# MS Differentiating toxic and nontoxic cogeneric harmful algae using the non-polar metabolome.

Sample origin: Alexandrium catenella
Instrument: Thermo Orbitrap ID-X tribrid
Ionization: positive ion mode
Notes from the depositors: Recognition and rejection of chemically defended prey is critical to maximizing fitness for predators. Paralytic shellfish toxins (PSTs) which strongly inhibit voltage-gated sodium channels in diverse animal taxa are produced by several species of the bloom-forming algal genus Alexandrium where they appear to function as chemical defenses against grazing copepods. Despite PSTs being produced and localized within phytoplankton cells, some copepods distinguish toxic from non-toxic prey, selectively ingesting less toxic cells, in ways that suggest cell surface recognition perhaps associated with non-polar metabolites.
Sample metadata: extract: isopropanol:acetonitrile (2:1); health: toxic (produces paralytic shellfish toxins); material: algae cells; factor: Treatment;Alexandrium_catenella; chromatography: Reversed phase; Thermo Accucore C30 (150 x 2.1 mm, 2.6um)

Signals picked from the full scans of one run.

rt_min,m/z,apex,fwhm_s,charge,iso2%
8.11,838.786,1.0e7,4,1,18
8.11,852.802,4.6e6,4,1,20
8.12,971.789,5.3e6,4,1,-
8.13,1623.444,7.7e6,3,1,57
8.13,1673.460,6.0e6,3,1,72
8.14,1477.317,1.9e7,3,1,51
8.14,980.864,6.1e6,5,-,-
8.15,896.770,1.9e8,5,1,19
8.15,846.754,1.8e8,5,1,17
8.15,916.833,1.2e7,8,-,-
8.15,1579.364,7.3e6,3,1,63
8.15,727.638,4.6e6,4,1,-
8.16,700.627,2.8e8,5,1,10
8.16,870.755,5.7e7,5,1,19
8.16,683.601,2.3e7,5,1,10
8.16,1529.348,1.2e7,4,1,57
8.16,930.849,6.8e6,7,1,29
8.16,1388.176,4.7e6,4,1,44
8.17,820.739,1.2e8,7,1,16
8.17,1383.221,2.9e7,4,1,38
8.17,1074.848,2.4e7,5,1,35
8.17,1503.333,1.2e7,4,1,57
8.17,705.583,1.1e7,6,1,10
8.17,728.659,1.1e7,4,1,13
8.17,998.817,9.9e6,5,1,30
8.18,770.706,4.9e7,5,1,13
8.18,784.721,2.3e7,5,1,15
8.18,890.817,9.9e6,7,1,21
8.19,1048.833,8.3e7,5,1,30
8.19,917.836,7.7e6,7,-,-
8.20,904.833,6.7e6,6,1,23
8.23,898.786,2.1e7,3,-,-
8.23,1100.864,1.4e7,3,1,38
8.23,956.864,6.5e6,4,1,23
8.24,872.770,1.6e8,5,1,18
8.24,942.849,1.5e7,4,1,24
8.24,1018.880,1.3e7,9,1,24
8.25,1032.896,6.8e6,10,1,33
8.26,948.801,2.6e8,6,1,21
8.26,1853.553,2.6e7,4,1,79
8.26,1777.520,2.3e7,6,1,76
8.26,1751.507,1.6e7,6,1,82
8.27,922.786,1.3e9,6,1,22
8.27,1827.538,6.8e7,4,1,87
8.27,1725.491,7.3e6,5,1,83
8.28,1801.523,4.9e7,4,1,91
8.28,1008.887,7.6e6,8,-,-
8.30,896.770,4.6e8,6,1,19
8.31,1775.507,1.3e7,4,1,-
8.32,992.864,5.6e7,8,1,24
8.32,927.741,1.0e7,9,1,-
8.32,870.755,7.5e6,6,1,-
8.32,901.726,6.8e6,6,1,19
8.33,966.848,3.2e7,4,1,21
8.33,1006.880,3.0e7,8,1,-
8.33,980.864,1.6e7,5,1,24
8.35,974.817,1.5e8,4,1,22
8.35,1044.896,1.2e7,4,1,26
8.35,1058.911,7.6e6,4,1,36
8.37,998.817,9.9e6,4,1,23
8.37,979.772,5.6e6,4,1,25
8.40,924.801,1.0e8,3,1,22
8.40,950.817,1.7e7,3,1,18
8.40,994.880,7.9e6,3,1,25
8.40,929.757,5.6e6,3,1,23
8.40,1008.895,5.0e6,3,1,31
8.41,1000.833,5.9e6,3,1,27
8.42,898.786,2.6e7,4,1,18
8.43,853.725,1.1e7,11,1,18
8.44,918.849,6.3e7,6,1,21
8.44,932.864,3.6e7,6,1,22
8.44,876.802,1.1e7,4,1,15
8.44,875.781,5.3e6,4,1,-
8.45,1659.450,6.0e6,8,-,-
8.45,848.770,8.9e8,6,1,17
8.45,1679.506,8.3e7,4,1,77
8.46,549.488,1.3e7,4,1,6
8.47,1653.491,1.6e8,4,1,65
8.47,1658.446,4.9e6,8,-,-
8.48,822.755,8.4e8,6,1,15
8.48,1627.475,1.0e8,4,1,71
8.48,523.472,5.5e6,4,1,-
8.48,828.713,5.4e6,9,-,-
8.50,906.848,2.5e7,8,1,24
8.50,1601.460,1.5e7,4,1,70
8.51,796.739,5.7e7,5,1,15
8.52,892.833,4.8e7,8,1,18
8.52,827.710,8.7e6,9,-,-
8.53,900.801,1.5e7,3,1,12
8.53,866.817,5.1e6,6,1,-
8.54,1705.522,8.9e6,4,1,69
8.55,874.786,2.2e8,4,1,17
8.55,944.864,1.9e7,4,1,24
8.56,958.880,1.2e7,5,1,20
8.56,972.801,5.9e6,4,1,-
8.57,898.786,2.2e7,4,1,-
8.57,1142.932,7.1e6,6,1,31
8.57,879.741,6.5e6,8,1,17
8.61,1154.911,1.3e8,4,1,38
8.61,1224.989,5.2e6,4,1,40
